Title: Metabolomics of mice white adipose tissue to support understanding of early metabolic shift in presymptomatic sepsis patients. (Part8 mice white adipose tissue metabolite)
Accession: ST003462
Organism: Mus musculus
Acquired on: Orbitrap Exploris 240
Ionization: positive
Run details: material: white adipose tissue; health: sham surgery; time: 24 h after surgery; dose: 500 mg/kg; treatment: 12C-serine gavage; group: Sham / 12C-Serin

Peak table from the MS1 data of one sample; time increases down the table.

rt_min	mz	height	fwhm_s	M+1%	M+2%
0.85	135.969	4.0e5	62	-	-
0.85	137.970	8.4e4	62	-	-
0.85	470.811	6.1e4	55	-	-
0.87	263.889	2.3e5	56	-	-
0.87	363.790	6.2e4	54	-	-
0.88	484.828	1.2e5	56	-	-
0.88	281.899	8.8e4	56	-	-
0.88	463.808	7.8e4	46	-	-
0.88	464.722	5.3e4	55	-	-
0.89	282.883	1.1e5	56	-	-
0.89	246.862	5.9e4	56	-	-
0.89	72.961	5.3e4	49	-	-
0.92	305.148	9.3e4	3	-	-
0.92	265.145	7.4e4	3	-	-
0.92	303.148	6.4e4	3	-	-
0.92	293.119	6.2e4	3	-	-
0.92	252.897	5.7e4	37	-	-
0.92	217.239	5.3e4	3	-	-
0.94	322.879	5.4e4	50	-	-
0.95	129.139	4.2e5	6	7	-
0.95	162.956	1.2e5	25	-	-
0.95	318.792	5.9e4	46	-	-
0.96	72.081	3.9e5	7	-	-
0.96	73.969	2.8e5	61	-	-
0.96	248.090	1.8e5	4	-	-
0.96	208.087	1.1e5	3	-	-
0.96	75.092	9.4e4	4	-	-
0.96	250.086	8.1e4	4	-	-
0.96	112.112	7.9e4	5	-	-
0.96	160.181	7.0e4	6	-	-
0.96	147.163	6.9e4	3	-	-
0.96	246.090	6.7e4	4	-	-
1.01	102.970	5.7e5	4	-	-
1.01	116.986	3.5e5	3	-	-
1.01	214.918	2.1e5	3	-	-
1.01	230.890	2.1e5	4	-	-
1.01	250.939	1.5e5	3	-	-
1.01	266.911	1.4e5	4	-	-
1.01	86.993	1.3e5	3	-	-
1.01	101.008	9.3e4	3	-	-
1.01	132.998	8.6e4	3	-	-
1.01	88.953	7.2e4	3	-	-
1.01	120.957	5.4e4	4	-	-
1.02	232.928	4.8e5	3	-	-
1.02	119.019	2.1e5	4	-	-
1.02	216.951	1.5e5	3	-	-
1.02	134.996	1.2e5	3	-	-
1.02	105.003	1.1e5	3	-	-
1.02	490.806	1.0e5	3	-	-
1.02	378.858	1.0e5	3	-	-
1.02	234.961	9.2e4	3	-	-
1.02	120.981	8.8e4	3	-	-
1.02	362.886	8.1e4	3	-	-
1.02	166.986	8.0e4	4	-	-
1.02	247.916	7.4e4	4	-	-
1.02	474.831	7.3e4	3	-	-
1.02	360.848	7.0e4	3	-	-
1.02	506.778	7.0e4	4	-	-
1.06	115.037	8.6e4	5	-	-
1.06	133.097	5.3e4	2	-	-
1.07	261.037	2.0e5	5	-	-
1.09	158.964	4.7e5	3	-	-
1.09	95.060	2.5e5	4	-	-
1.09	164.930	2.4e5	2	-	-
1.09	304.894	2.3e5	3	-	-
1.09	236.907	2.1e5	3	-	-
1.09	147.113	1.2e5	4	-	-
1.09	283.019	1.1e5	4	-	-
1.09	168.919	1.1e5	3	-	-
1.09	205.047	1.0e5	2	-	-
1.09	140.068	9.1e4	3	-	-
1.10	120.966	9.7e4	3	-	-
1.10	84.911	6.6e4	3	-	-
1.11	275.053	2.0e5	4	8	-
1.11	142.026	1.7e5	4	-	-
1.11	189.073	1.1e5	7	-	-
1.12	76.039	2.7e5	3	-	-
1.12	169.986	1.7e5	2	-	-
1.12	98.984	1.2e5	4	-	-
1.12	107.930	1.0e5	4	-	-
1.12	241.031	1.0e5	3	-	-
1.12	181.071	9.5e4	5	-	-
1.12	97.028	9.1e4	4	-	-
1.12	243.026	8.8e4	4	-	-
1.12	109.028	7.7e4	4	-	-
1.12	161.128	7.4e4	4	-	-
1.12	253.008	7.2e4	3	-	-
1.12	231.026	5.6e4	4	-	-
1.14	133.061	3.9e5	3	-	-
1.14	148.004	3.5e5	3	-	-
1.14	189.160	3.2e5	3	-	-
1.14	108.011	2.3e5	3	-	-
1.14	134.045	2.0e5	3	-	-
1.14	88.039	1.9e5	4	-	-
1.14	170.092	1.8e5	3	-	-
1.14	87.055	1.1e5	3	-	-
1.14	163.978	1.0e5	3	-	-
1.14	167.091	6.4e4	6	-	-
1.14	127.021	5.6e4	3	-	-
1.15	310.935	5.4e5	3	-	-
1.15	344.915	4.6e5	3	-	-
1.15	346.912	4.5e5	3	-	-
1.15	196.968	2.6e5	4	-	-
1.15	113.000	2.2e5	3	-	-
1.15	251.037	2.2e5	3	-	-
1.15	206.055	2.0e5	3	-	-
1.15	86.096	1.5e5	4	-	-
1.15	304.956	9.6e4	3	-	-
1.15	222.029	6.5e4	3	-	-
1.15	109.076	5.9e4	3	-	-
1.16	216.063	5.8e5	3	-	-
1.16	110.027	1.5e5	2	-	-
1.16	198.053	1.4e5	3	-	-
1.16	252.144	6.2e4	10	-	-
1.16	283.998	5.4e4	3	-	-
1.18	101.071	1.6e5	3	-	-
1.20	120.066	2.0e5	3	-	-
1.20	118.943	2.0e5	20	-	-
1.20	132.066	1.2e5	3	-	-
1.21	358.035	4.7e5	3	-	-
1.21	346.998	3.8e5	3	-	-
1.21	348.007	3.8e5	3	-	-
1.21	296.066	2.8e5	3	-	-
1.21	348.995	1.3e5	3	-	-
1.21	285.070	1.3e5	2	-	-
1.21	76.076	1.3e5	3	-	-
1.21	350.004	1.3e5	3	-	-
1.21	72.961	9.4e4	14	-	-
1.21	124.998	8.2e4	3	-	-
1.21	253.017	7.7e4	3	-	-
1.21	75.969	7.1e4	15	-	-
1.21	136.986	6.1e4	15	-	-
1.23	106.086	4.9e5	3	-	-
1.23	198.097	3.4e5	4	-	-
1.23	140.143	3.0e5	3	-	-
1.23	309.106	2.8e5	2	-	-
1.23	135.081	2.6e5	3	-	-
1.23	113.060	2.2e5	8	-	-
1.23	125.001	2.1e5	3	-	-
1.23	102.055	1.2e5	6	-	-
1.23	170.092	9.0e4	3	-	-
1.23	159.946	7.9e4	11	-	-
1.23	85.028	7.6e4	5	-	-
1.23	152.086	7.4e4	3	-	-
1.23	71.073	6.4e4	3	-	-
1.23	247.985	6.0e4	3	-	-
1.23	107.086	5.9e4	3	-	-
1.23	330.337	5.3e4	60	-	-
1.23	98.985	5.2e4	3	-	-
1.24	73.969	3.7e5	11	-	-
1.24	180.087	2.2e5	4	-	-
1.24	119.959	1.7e5	7	-	-
1.24	113.107	8.0e4	3	-	-
1.24	145.050	6.8e4	7	-	-
1.25	104.071	1.9e5	4	-	-
1.25	146.938	6.1e4	15	-	-
1.26	160.097	1.5e5	4	-	-
1.27	90.091	2.0e5	3	-	-
1.27	505.830	2.0e5	4	22	18
1.27	148.114	1.6e5	3	-	-
1.27	74.060	1.0e5	6	-	-
1.27	503.835	5.3e4	4	-	-
1.27	306.894	5.3e4	3	-	-
1.28	105.104	1.2e5	3	-	-
1.29	150.112	3.6e5	3	7	-
1.30	159.076	1.2e5	3	-	-
1.30	176.103	9.7e4	3	-	-
1.30	467.801	5.4e4	6	-	-
1.31	241.130	1.9e5	3	-	-
1.33	164.128	4.0e5	4	-	-
1.33	462.825	2.1e5	6	19	16
1.33	173.042	1.8e5	4	-	-
1.33	168.087	1.1e5	3	-	-
1.33	484.828	9.4e4	6	-	-
1.33	480.836	6.3e4	5	-	-
1.33	150.076	5.5e4	4	-	-
1.33	463.808	5.5e4	6	-	-
1.34	204.087	2.3e5	3	-	-
1.34	263.889	1.7e5	8	-	-
1.34	186.076	1.3e5	3	-	-
1.34	79.956	1.0e5	4	-	-
1.34	400.800	7.9e4	6	15	-
1.34	252.897	6.5e4	12	-	-
1.34	138.055	5.8e4	3	-	-
1.34	168.066	5.7e4	3	-	-
1.34	482.835	5.4e4	5	-	-
1.35	113.000	1.4e5	3	-	-
1.35	90.948	6.8e4	53	-	-
1.36	80.049	2.8e5	7	-	-
1.37	115.037	4.6e5	3	-	-
1.37	73.969	3.8e5	8	-	-
1.37	292.904	1.7e5	5	-	-
1.37	119.959	1.7e5	17	-	-
1.38	192.980	4.6e5	5	-	-
1.38	193.151	3.1e5	4	-	-
1.38	84.044	2.7e5	15	-	-
1.38	66.115	1.4e5	3	-	-
1.38	322.879	1.0e5	29	-	-
1.40	85.028	4.6e5	3	-	-
1.40	102.091	4.5e5	4	-	-
1.40	66.116	2.8e5	3	-	-
1.40	68.130	2.6e5	3	-	-
1.40	68.129	1.7e5	3	-	-
1.40	158.962	1.5e5	7	-	-
1.40	115.963	1.4e5	220	-	-
1.40	72.937	1.1e5	41	-	-
1.41	163.109	2.4e5	4	-	-
1.41	140.071	1.3e5	5	-	-
1.42	88.076	4.7e5	10	-	-
1.42	203.086	4.0e5	5	-	-
1.42	313.310	2.2e5	310	-	-
1.43	114.091	2.2e5	13	-	-
1.43	247.042	1.2e5	7	-	-
1.44	400.800	1.1e5	41	-	-
1.44	184.073	6.0e4	16	-	-
1.45	182.102	1.2e5	4	-	-
1.45	145.134	7.6e4	244	-	-
1.45	463.808	6.2e4	37	-	-
1.46	252.144	1.2e5	4	-	-
1.48	204.087	4.2e5	3	-	-
1.48	186.076	1.8e5	4	-	-
1.48	168.066	9.9e4	4	-	-
1.48	244.079	9.2e4	4	-	-
1.48	222.097	7.9e4	4	-	-
1.48	162.076	7.5e4	3	-	-
1.48	136.953	6.8e4	21	-	-
1.49	138.074	1.0e5	3	-	-
1.50	138.055	4.0e5	4	6	-
1.51	118.943	1.6e5	20	-	-
1.52	111.055	1.5e5	4	-	-
1.52	189.039	6.9e4	8	-	-
1.52	242.087	5.4e4	9	-	-
1.55	133.074	2.5e5	3	-	-
1.55	489.115	2.1e5	2	-	-
1.55	163.940	2.1e5	6	-	-
1.55	177.956	2.0e5	41	-	-
1.55	134.961	1.9e5	25	-	-
1.55	112.051	7.9e4	3	-	-
1.56	162.956	6.1e5	3	-	-
1.56	87.044	5.7e5	3	-	-
1.56	144.102	2.6e5	3	-	-
1.56	252.144	2.6e5	3	-	-
1.56	172.992	2.0e5	29	-	-
1.56	83.060	1.2e5	3	-	-
1.56	72.961	1.0e5	10	-	-
1.56	88.022	9.7e4	4	-	-
1.56	252.897	9.7e4	27	-	-
1.56	94.065	8.1e4	3	-	-
1.56	146.937	7.8e4	12	-	-
1.56	181.951	7.2e4	9	-	-
1.56	143.082	7.1e4	3	-	-
1.57	114.066	2.7e5	3	-	-
1.57	84.044	2.1e5	15	-	-
1.58	215.016	1.5e5	3	-	-
1.59	114.091	2.4e5	19	-	-
1.59	155.054	1.3e5	3	-	-
1.62	186.106	1.7e5	3	-	-
1.62	292.018	9.2e4	4	-	-
1.62	132.102	8.6e4	9	-	-
1.63	365.105	7.4e4	4	-	-
1.66	90.091	5.6e4	8	-	-
1.73	248.113	7.3e4	4	-	-
1.73	141.066	5.3e4	4	-	-
1.76	127.073	2.6e5	4	-	-
1.76	203.150	1.8e5	4	-	-
1.80	246.862	7.0e4	40	-	-
1.80	460.830	5.7e4	32	-	-
1.81	72.081	2.6e5	2	-	-
1.81	462.825	2.2e5	39	-	-
1.81	470.812	6.4e4	35	-	-
1.84	69.045	3.5e5	3	-	-
1.84	114.091	2.3e5	5	-	-
1.84	107.070	6.5e4	28	-	-
1.84	173.961	5.2e4	47	-	-
1.85	80.053	3.5e5	8	9	-
1.85	132.102	1.1e5	3	-	-
1.86	254.139	5.3e4	10	-	-
1.87	265.112	2.3e5	3	-	-
1.87	431.818	1.3e5	23	-	-
1.87	480.836	7.7e4	34	-	-
1.87	101.060	7.0e4	3	-	-
1.87	381.800	6.5e4	40	-	-
1.88	103.050	5.8e4	29	-	-
1.88	482.835	5.6e4	38	-	-
1.88	295.892	5.2e4	28	-	-
1.89	256.275	5.4e5	3	-	-
1.89	167.091	4.0e5	20	7	-
1.89	140.143	2.6e5	3	-	-
1.89	113.060	1.9e5	51	-	-
1.89	189.073	1.7e5	19	-	-
1.89	173.165	1.0e5	3	-	-
1.89	485.811	7.3e4	32	-	-
1.92	132.958	3.0e5	45	-	-
1.92	73.969	3.0e5	3	-	-
1.92	114.091	2.4e5	5	-	-
1.92	159.013	1.2e5	40	-	-
1.92	131.118	9.2e4	156	-	-
1.92	149.961	5.3e4	44	-	-
1.93	116.071	4.1e5	3	6	-
1.93	145.050	8.7e4	4	-	-
1.94	130.050	4.1e5	4	-	-
1.94	84.044	3.1e5	132	5	-
1.94	88.112	5.2e4	4	-	-
1.95	257.247	1.7e5	315	-	-
1.96	212.113	7.9e4	4	-	-
1.96	217.068	6.0e4	3	-	-
1.99	212.139	1.1e5	3	-	-
2.00	150.969	1.7e5	52	-	-
2.01	104.963	7.8e4	55	-	-
2.04	229.227	6.3e4	4	-	-
2.10	190.964	1.2e5	4	-	-
2.10	308.899	1.1e5	6	-	-
2.11	146.117	4.9e5	5	-	-
2.15	86.096	1.2e5	6	-	-
2.16	101.060	1.3e5	5	-	-
2.16	176.984	9.1e4	4	-	-
2.19	134.081	6.8e4	5	-	-
2.23	141.959	2.2e5	7	-	-
2.24	159.969	1.0e5	6	-	-
2.24	113.964	6.3e4	7	-	-
2.24	88.039	5.2e4	10	-	-
2.27	185.185	8.8e4	5	-	-
2.31	462.825	1.5e5	112	-	-
2.34	150.058	2.2e5	4	10	-
2.34	133.032	7.2e4	4	-	-
2.34	104.053	5.3e4	4	-	-
2.46	85.028	1.3e5	5	-	-
2.48	145.050	1.5e5	4	-	-
2.49	88.076	2.5e5	4	-	-
2.49	308.091	8.5e4	4	-	-
2.51	114.091	2.3e5	91	-	-
2.51	192.159	7.6e4	5	-	-
2.64	130.050	2.6e5	5	5	-
2.65	480.836	5.5e4	111	-	-
2.68	86.096	2.3e5	6	-	-
2.94	192.159	1.4e5	5	-	-
3.12	81.954	6.5e4	154	-	-
3.13	464.722	6.5e4	113	-	-
3.18	88.076	2.3e5	68	-	-
3.19	137.970	8.6e4	167	-	-
3.32	485.811	6.9e4	111	-	-
3.32	363.790	6.7e4	113	-	-
3.34	244.093	4.3e5	5	9	-
3.34	139.050	9.5e4	6	-	-
3.46	79.956	1.4e5	146	-	-
3.46	136.953	7.7e4	92	-	-
3.49	467.801	7.8e4	112	-	-
3.50	87.968	5.7e4	144	-	-
3.53	135.969	4.3e5	124	-	-
3.53	90.948	8.3e4	120	-	-
3.53	107.974	5.7e4	89	-	-
3.54	264.873	3.6e5	147	-	-
3.54	263.889	3.2e5	147	-	-
3.54	318.792	8.4e4	114	-	-
3.58	107.070	3.1e5	6	5	-
3.58	89.060	1.9e5	7	-	-
3.58	124.097	7.0e4	5	-	-
3.61	282.883	1.4e5	127	-	-
3.61	470.812	7.0e4	110	-	-
3.63	164.948	6.7e4	119	-	-
3.70	88.076	2.2e5	23	-	-
3.70	136.062	1.8e5	5	-	-
3.75	186.058	5.2e4	8	-	-
3.76	176.972	2.3e5	205	-	-
3.76	336.803	5.7e4	113	-	-
3.79	484.828	1.4e5	112	-	-
3.84	132.102	1.6e5	7	-	-
3.84	86.096	1.6e5	7	-	-
3.85	99.080	1.1e5	5	-	-
3.95	142.165	2.3e5	2	-	-
3.95	119.959	1.5e5	126	-	-
3.95	96.982	7.5e4	130	-	-
3.97	134.961	9.2e4	116	-	-
4.00	73.969	3.2e5	112	-	-
4.00	142.156	7.4e4	5	-	-
4.01	360.025	7.6e4	7	-	-
4.01	487.945	5.5e4	7	-	-
4.02	383.247	1.6e5	4	15	-
4.02	287.087	9.9e4	5	-	-
4.02	504.855	6.6e4	3	52	-
4.02	718.473	5.5e4	3	25	-
4.02	259.092	5.4e4	5	-	-
4.03	73.969	3.3e5	16	-	-
4.03	477.391	3.0e5	4	-	-
4.03	478.397	1.6e5	3	15	-
4.03	337.241	1.6e5	4	14	19
4.03	618.548	1.3e5	3	27	-
4.03	382.239	1.2e5	4	-	-
4.03	164.147	1.0e5	5	-	-
4.03	531.815	8.5e4	4	103	-
4.03	813.624	8.0e4	3	-	-
4.03	812.619	7.3e4	3	-	-
4.03	483.172	6.3e4	5	25	-
4.03	617.542	6.2e4	3	-	-
4.05	476.384	1.2e5	3	-	-
4.05	241.083	1.1e5	6	-	-
4.05	359.041	8.4e4	7	-	-
4.06	88.076	1.9e5	3	-	-
4.07	140.152	3.0e5	6	-	-
4.07	94.147	1.8e5	6	-	-
